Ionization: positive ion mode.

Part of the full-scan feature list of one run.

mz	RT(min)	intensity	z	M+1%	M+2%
143.963	11.32	3.6e1	-	-	-
182.978	11.32	3.4e1	-	-	-
169.984	11.32	2.0e1	-	-	-
334.256	11.33	3.1e1	-	-	-
470.240	11.33	2.8e1	-	-	-
460.283	11.33	1.8e1	-	-	-
110.525	11.33	6.1e0	-	-	-
139.990	11.34	3.8e1	-	-	-
1024.575	11.34	7.1e0	-	-	-
126.958	11.34	6.1e0	-	-	-
489.261	11.35	2.8e1	-	-	-
637.206	11.35	2.4e1	-	-	-
101.071	11.35	9.1e0	-	-	-
635.208	11.36	5.0e1	-	-	-
141.000	11.36	2.1e1	-	-	-
115.964	11.36	2.0e1	-	-	-
138.982	11.36	6.1e0	-	-	-
452.246	11.37	4.1e1	-	-	-
289.631	11.37	1.2e1	-	-	-
300.983	11.37	1.1e1	-	-	-
632.206	11.38	3.0e1	-	-	-
471.154	11.38	1.9e1	-	-	-
502.329	11.38	1.0e1	-	-	-
546.381	11.38	9.4e0	-	-	-
186.967	11.39	5.1e1	-	-	-
240.099	11.39	2.2e1	-	-	-
229.046	11.39	1.2e1	-	-	-
633.207	11.40	4.7e1	1	41	-
637.195	11.40	2.5e1	-	-	-
128.951	11.41	3.4e1	-	-	-
288.630	11.41	2.7e1	-	-	-
576.246	11.41	1.3e1	-	-	-
287.631	11.42	4.8e1	-	-	-
165.995	11.42	1.3e1	-	-	-
271.087	11.42	6.1e0	-	-	-
580.297	11.42	4.2e1	-	-	-
241.891	11.42	3.9e1	-	-	-
410.209	11.42	9.7e0	-	-	-
480.304	11.43	4.2e1	-	-	-
497.317	11.43	2.3e1	-	-	-
